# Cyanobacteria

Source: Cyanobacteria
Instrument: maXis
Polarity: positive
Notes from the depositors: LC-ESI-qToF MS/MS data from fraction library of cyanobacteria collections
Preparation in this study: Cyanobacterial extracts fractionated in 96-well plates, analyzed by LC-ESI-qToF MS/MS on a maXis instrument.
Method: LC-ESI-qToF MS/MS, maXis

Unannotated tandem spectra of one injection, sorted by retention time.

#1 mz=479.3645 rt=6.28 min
147.1143|10% 199.1286|12% 239.0941|11% 245.2204|10% 249.1805|11% 279.2312|11% 331.2608|17% 335.1903|16% 425.3374|12% 443.3539|28% 445.3598|11% 461.3608|100% 462.3632|55% 463.3749|29%

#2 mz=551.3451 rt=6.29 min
168.9876|48% 185.0362|58% 186.0773|52% 200.0888|46% 235.1279|81% 276.0622|48% 337.2360|100% 362.2177|50% 367.1933|51% 409.1248|59% 531.4661|58% 532.2754|88% 535.3165|52% 549.3486|56%

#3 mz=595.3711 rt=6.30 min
91.0526|31% 109.0990|51% 127.1181|32% 175.1463|30% 183.1377|54% 207.0804|33% 279.2292|100% 297.2424|45% 307.2203|36% 319.2213|72% 445.3643|35% 463.3677|29% 479.3736|31% 593.2943|32%

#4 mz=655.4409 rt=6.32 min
180.0719|4% 223.1300|5% 235.1290|65% 236.1327|17% 319.2248|9% 320.2245|4% 337.2334|100% 338.2368|60% 339.2402|13% 341.2046|48% 342.2096|12%

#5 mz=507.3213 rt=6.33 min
155.0689|56% 194.0869|42% 200.1044|40% 211.0576|48% 224.1033|42% 232.0566|49% 261.1444|49% 335.1788|50% 335.2601|49% 337.2383|54% 353.1966|64% 421.2158|100% 435.2544|41% 504.3183|41%

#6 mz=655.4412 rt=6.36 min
177.1224|26% 178.1263|7% 337.2336|100% 338.2365|79% 339.2401|11% 341.2058|23% 342.2091|5%

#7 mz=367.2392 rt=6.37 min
177.1229|17% 179.0992|6% 207.0977|100% 208.1009|12% 209.1129|20% 210.1190|6% 213.1076|7% 235.1325|5% 265.1408|14% 319.2221|28% 320.2281|5% 365.2284|30% 367.2435|19%

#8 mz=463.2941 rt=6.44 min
199.1267|84% 199.1689|100% 201.0722|74% 207.1574|80% 215.0869|83% 222.0280|69% 243.2054|69% 306.1636|76% 337.1594|83% 372.2366|67% 385.1535|73% 428.3015|89% 443.2797|70% 461.3130|71%

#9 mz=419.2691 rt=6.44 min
119.0112|4% 141.0523|5% 150.1341|5% 189.1138|5% 331.1940|5% 335.2232|5% 338.2334|13% 339.1558|4% 339.2491|5% 342.2050|5% 403.1914|5% 416.7399|6% 417.2178|7% 419.2749|100%

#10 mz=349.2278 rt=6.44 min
91.0695|8% 98.0949|7% 149.0362|6% 196.0687|7% 206.1151|15% 210.1128|8% 211.0602|6% 213.0339|7% 218.1746|7% 247.1259|8% 314.3531|8% 331.0527|9% 347.2144|44% 349.2305|100%

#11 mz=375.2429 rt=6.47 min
111.0017|10% 182.1556|11% 183.0863|8% 183.1283|8% 195.0862|9% 235.1916|10% 259.1876|8% 277.2138|8% 279.2338|9% 314.2120|8% 335.1794|8% 355.2393|9% 373.1053|12% 375.2468|100%

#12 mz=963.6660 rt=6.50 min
335.1873|100% 336.1897|23% 337.2161|9% 341.2039|94% 353.1983|56% 354.2012|14% 359.2114|9% 367.1934|13% 507.2985|31% 631.4243|15% 632.4248|12% 649.4321|59% 650.4319|30% 655.4501|43%

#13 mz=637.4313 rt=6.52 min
207.0942|11% 211.0624|4% 319.2225|100% 320.2253|81% 321.2304|8% 337.2327|12% 338.2335|7% 339.2415|5% 341.2052|26%

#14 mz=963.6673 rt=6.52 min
335.1876|100% 336.1913|14% 341.2043|54% 353.1968|43% 354.2047|15% 371.2090|18% 372.2144|9% 507.2977|23% 508.3015|11% 631.4203|10% 632.4255|8% 649.4319|59% 650.4341|24% 655.4541|19%

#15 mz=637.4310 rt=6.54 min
168.1888|10% 185.0279|9% 226.9457|13% 319.2218|86% 320.2248|58% 321.2265|42% 322.2283|11% 337.2352|12% 339.1825|8% 341.2050|100% 342.2081|17% 343.2096|11% 634.4644|9% 635.4309|8%

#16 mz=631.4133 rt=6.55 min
96.0809|5% 207.1375|5% 270.3148|5% 319.2221|100% 319.2776|5% 320.2244|15% 331.2196|9% 334.1929|5% 335.1899|22% 337.2366|11% 353.1958|8% 363.1953|5% 471.2654|5% 584.5656|5%

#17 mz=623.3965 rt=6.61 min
111.1276|11% 211.1007|11% 270.3111|22% 301.2133|14% 319.2277|10% 322.3103|13% 323.1960|100% 324.1986|14% 325.2036|13% 327.1882|11% 339.1576|11% 341.2044|27% 342.2070|14% 573.7355|10%

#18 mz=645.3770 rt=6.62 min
156.0990|10% 263.1342|9% 288.1562|8% 341.1345|10% 343.9673|8% 345.1794|100% 345.2457|8% 346.1812|22% 363.1869|19% 386.2012|7% 406.2467|7% 449.2799|8% 469.2625|7% 469.6765|8%

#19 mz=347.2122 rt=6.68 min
126.1347|7% 135.0496|6% 135.0773|9% 199.1015|6% 211.9373|6% 270.3130|26% 271.3181|10% 286.3061|9% 301.0795|6% 309.1884|6% 327.1893|8% 344.9167|6% 345.2158|6% 347.2150|100%

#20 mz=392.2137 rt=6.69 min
113.0218|7% 121.0282|8% 130.0792|9% 149.0246|20% 175.1382|7% 181.0935|7% 189.0373|8% 244.2029|100% 245.2036|12% 278.0927|7% 317.1366|8% 331.1869|6% 351.1962|17% 392.2195|12%

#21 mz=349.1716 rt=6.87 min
98.9762|5% 155.1109|4% 161.0541|4% 163.1052|5% 235.1260|29% 236.1277|6% 280.1912|4% 290.1871|6% 328.1550|4% 333.2386|4% 346.9789|4% 347.1791|4% 347.2458|5% 349.1763|100%

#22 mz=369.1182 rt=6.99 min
152.0819|13% 165.0671|42% 166.0772|100% 180.0907|14% 196.0888|23% 197.0932|13% 240.9637|13% 243.0593|21% 261.0683|15% 277.0817|12% 279.0748|24% 293.2077|12% 324.1833|12% 328.0904|13%

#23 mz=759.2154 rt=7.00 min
174.0233|11% 202.0871|9% 311.1786|10% 311.2500|17% 387.1693|11% 389.2705|31% 391.1070|100% 392.1049|27% 393.2074|12% 475.2823|38% 476.2827|17% 477.3344|14% 507.8243|9% 691.3619|10%

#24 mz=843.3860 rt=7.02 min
379.1859|7% 388.1715|8% 389.2562|4% 391.1052|24% 475.2818|100% 476.2826|30% 477.2729|5%

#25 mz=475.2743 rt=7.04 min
147.1206|78% 173.0766|73% 178.1141|81% 218.0925|87% 325.0365|84% 331.1798|93% 371.0322|70% 379.1874|77% 379.2317|75% 391.1063|71% 459.2969|73% 461.2601|73% 473.1996|100% 473.3422|88%

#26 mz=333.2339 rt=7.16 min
123.0798|34% 129.9816|29% 135.0750|32% 137.0974|34% 253.2112|35% 259.1107|29% 263.1311|43% 267.0294|29% 282.0432|33% 321.2224|33% 330.1916|34% 331.1072|30% 331.1526|30% 331.2201|100%

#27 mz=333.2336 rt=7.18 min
97.1001|11% 128.1457|14% 135.0844|11% 142.1206|12% 165.0826|11% 171.0741|12% 246.1228|11% 290.8861|13% 291.1809|12% 312.7253|13% 315.0915|13% 315.1657|12% 319.2980|16% 331.2208|100%

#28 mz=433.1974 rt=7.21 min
97.1015|9% 137.0603|10% 147.1157|7% 225.0849|7% 226.9478|15% 243.1021|24% 257.1537|6% 321.1877|10% 321.2285|9% 339.1920|23% 379.7859|7% 415.2299|7% 417.2814|8% 433.2030|100%

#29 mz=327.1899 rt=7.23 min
109.0973|10% 112.0356|9% 139.0171|8% 153.0255|9% 169.0724|8% 174.9956|8% 205.1111|8% 209.1874|8% 241.2102|8% 259.9760|10% 285.8089|9% 286.3062|21% 325.2150|23% 327.1932|100%

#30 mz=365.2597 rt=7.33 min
149.0896|38% 211.1667|8% 235.1312|15% 251.1589|20% 263.1605|44% 264.1632|12% 265.1344|9% 277.1682|11% 286.3066|10% 289.2432|21% 347.2492|21% 363.1623|14% 363.2230|8% 365.2652|100%
